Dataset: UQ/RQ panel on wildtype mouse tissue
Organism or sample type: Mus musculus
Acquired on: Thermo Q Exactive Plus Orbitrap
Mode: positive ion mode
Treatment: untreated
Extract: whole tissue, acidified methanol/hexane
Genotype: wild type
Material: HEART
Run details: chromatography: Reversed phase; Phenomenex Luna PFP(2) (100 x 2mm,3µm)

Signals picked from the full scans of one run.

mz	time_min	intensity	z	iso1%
846.467	9.76	2.6e4	-	-
813.678	9.76	2.1e4	-	-
822.445	9.76	1.8e4	-	-
732.417	9.76	1.8e4	-	-
780.572	9.76	1.6e4	-	-
702.526	9.76	1.6e4	-	-
732.561	9.76	1.3e4	-	-
852.492	9.76	1.1e4	-	-
893.460	9.76	2.5e4	1	85
752.549	9.76	1.6e4	-	-
817.703	9.76	1.5e4	-	-
801.479	9.76	1.1e4	-	-
819.596	9.76	2.7e4	-	-
920.486	9.76	2.0e4	1	70
849.478	9.76	1.2e4	-	-
871.710	9.77	2.0e4	-	-
820.444	9.77	1.7e4	-	-
911.555	9.77	1.6e4	-	-
750.535	9.77	1.6e4	-	-
892.476	9.77	1.4e4	-	-
777.552	9.77	2.5e4	-	-
701.511	9.77	2.3e4	-	-
830.567	9.77	2.1e4	-	-
871.703	9.77	2.0e4	-	-
767.543	9.77	2.0e4	-	-
885.539	9.77	1.3e4	-	-
630.553	9.77	1.2e4	-	-
619.311	9.77	1.1e4	-	-
663.338	9.77	1.1e4	-	-
703.528	9.77	2.8e4	1	42
804.577	9.77	1.5e4	-	-
723.508	9.77	1.4e4	-	-
815.557	9.77	2.8e4	-	-
774.535	9.77	2.3e4	-	-
676.502	9.77	1.8e4	-	-
809.578	9.78	2.7e4	-	-
746.580	9.78	2.1e4	-	-
631.561	9.78	1.6e4	-	-
893.657	9.78	1.2e4	-	-
876.508	9.78	1.1e4	-	-
801.679	9.78	1.1e4	-	-
832.593	9.78	1.9e4	-	-
653.549	9.78	1.8e4	-	-
912.589	9.78	1.5e4	-	-
826.681	9.78	1.3e4	-	-
872.647	9.78	1.2e4	-	-
633.582	9.79	1.1e4	-	-
816.570	9.79	1.7e4	-	-
736.574	9.79	1.3e4	-	-
722.505	9.79	1.9e4	-	-
730.566	9.79	1.1e4	-	-
718.539	9.79	1.8e4	-	-
741.522	9.79	1.2e4	-	-
841.578	9.80	2.3e4	-	-
926.514	9.80	2.3e4	-	-
839.561	9.80	2.2e4	-	-
626.522	9.80	1.8e4	-	-
757.449	9.80	1.3e4	-	-
874.496	9.80	1.1e4	-	-
863.570	9.80	2.0e4	-	-
907.644	9.80	1.3e4	-	-
927.504	9.80	2.0e4	-	-
946.570	9.80	1.8e4	-	-
846.635	9.80	1.5e4	1	56
891.468	9.80	1.2e4	-	-
885.565	9.81	2.3e4	1	32
924.502	9.81	2.0e4	-	-
749.528	9.81	2.0e4	-	-
845.476	9.81	1.3e4	-	-
859.536	9.81	1.4e4	-	-
742.541	9.81	1.4e4	-	-
841.575	9.81	1.9e4	-	-
777.562	9.81	1.7e4	-	-
630.544	9.82	2.2e4	-	-
729.417	9.82	1.7e4	-	-
901.512	9.82	1.2e4	-	-
907.612	9.82	1.3e4	-	-
917.483	9.82	1.6e4	-	-
655.566	9.82	1.4e4	1	54
880.445	9.82	1.3e4	-	-
857.420	9.83	2.1e4	-	-
774.543	9.83	1.3e4	-	-
795.577	9.83	1.7e4	-	-
946.540	9.83	1.3e4	-	-
886.548	9.83	1.1e4	-	-
939.483	9.83	1.6e4	-	-
890.462	9.83	1.2e4	-	-
850.480	9.84	1.6e4	-	-
927.500	9.84	1.2e4	-	-
882.456	9.84	1.2e4	-	-
960.557	9.84	1.1e4	-	-
607.560	9.84	1.4e4	-	-
865.587	9.84	1.1e4	-	-
871.699	9.84	1.3e4	-	-
880.434	9.85	2.0e4	-	-
748.528	9.85	1.3e4	-	-
844.474	9.85	2.0e4	-	-
900.499	9.85	1.4e4	-	-
842.459	9.86	1.4e4	-	-
796.573	9.86	1.1e4	-	-
720.557	9.86	1.8e4	-	-
882.448	9.86	1.1e4	-	-
977.461	9.86	1.2e4	-	-
746.569	9.87	1.4e4	-	-
795.573	9.87	1.5e4	-	-
850.482	9.87	1.2e4	-	-
870.700	9.88	1.9e4	-	-
748.526	9.88	1.4e4	-	-
919.497	9.89	1.3e4	-	-
880.439	9.90	1.5e4	-	-
945.511	9.91	1.1e4	-	-
649.521	9.91	1.5e4	-	-
649.525	9.92	1.2e4	-	-
818.443	9.93	1.2e4	-	-
789.631	9.94	1.6e4	-	-
845.677	9.94	1.7e4	-	-
817.717	9.94	1.5e4	-	-
865.585	9.94	1.1e4	-	-
871.699	9.94	1.1e4	-	-
907.612	9.94	1.1e4	-	-
926.512	9.95	1.5e4	1	55
944.503	9.95	1.5e4	-	-
809.586	9.95	1.9e4	-	-
802.477	9.95	1.1e4	-	-
746.575	9.96	1.5e4	-	-
708.498	9.96	1.2e4	-	-
856.421	9.96	1.4e4	-	-
859.532	9.96	1.2e4	-	-
880.600	9.96	1.3e4	-	-
864.445	9.97	1.1e4	-	-
845.695	9.97	1.4e4	-	-
906.618	9.98	2.7e4	-	-
746.567	9.98	1.1e4	-	-
870.707	9.98	1.7e4	-	-
748.521	9.98	1.7e4	-	-
780.566	9.98	1.3e4	-	-
844.673	9.99	1.9e4	-	-
854.423	10.00	1.2e4	-	-
859.535	10.01	2.3e4	-	-
912.575	10.01	1.4e4	-	-
830.563	10.01	1.3e4	-	-
698.483	10.01	1.1e4	-	-
723.505	10.01	1.7e4	-	-
756.557	10.02	1.5e4	-	-
771.512	10.02	1.5e4	-	-
944.463	10.02	1.6e4	-	-
907.515	10.02	1.4e4	1	53
881.501	10.02	1.4e4	-	-
837.676	10.02	1.4e4	-	-
932.531	10.02	2.8e4	1	69
624.853	10.02	1.3e4	-	-
858.517	10.03	2.3e4	-	-
780.555	10.03	1.8e4	-	-
866.450	10.03	1.5e4	1	56
833.594	10.03	1.1e4	-	-
885.554	10.03	2.7e4	-	-
697.480	10.03	2.5e4	-	-
771.501	10.03	1.2e4	-	-
876.463	10.03	2.1e4	1	52
828.555	10.03	1.6e4	1	65
860.528	10.03	1.2e4	-	-
857.598	10.04	2.8e4	-	-
747.492	10.04	1.4e4	-	-
907.539	10.04	1.1e4	-	-
832.581	10.05	1.7e4	-	-
880.612	10.06	1.7e4	-	-
829.513	10.06	1.2e4	-	-
824.459	10.07	1.3e4	1	70
850.490	10.07	1.1e4	-	-
787.614	10.07	1.9e4	-	-
803.477	10.07	2.1e4	-	-
832.588	10.08	1.6e4	-	-
845.697	10.08	1.4e4	-	-
746.568	10.08	1.1e4	-	-
870.697	10.09	1.5e4	-	-
722.507	10.09	2.2e4	-	-
907.602	10.09	1.1e4	-	-
880.601	10.10	1.6e4	-	-
858.530	10.10	1.2e4	-	-
817.701	10.10	1.1e4	-	-
857.581	10.10	1.3e4	-	-
902.572	10.10	1.3e4	-	-
890.640	10.10	2.7e4	-	-
844.675	10.11	2.6e4	-	-
845.694	10.11	1.4e4	-	-
720.556	10.12	2.5e4	-	-
846.630	10.12	1.1e4	-	-
778.569	10.13	1.3e4	-	-
890.638	10.13	2.8e4	-	-
770.565	10.13	1.3e4	-	-
845.675	10.14	1.2e4	-	-
845.696	10.14	1.4e4	-	-
885.561	10.15	1.6e4	-	-
693.526	10.15	1.4e4	-	-
814.676	10.15	1.2e4	-	-
907.607	10.16	1.1e4	-	-
885.549	10.16	1.5e4	-	-
744.558	10.17	2.0e4	-	-
763.614	10.19	2.2e4	-	-
885.546	10.19	1.1e4	-	-
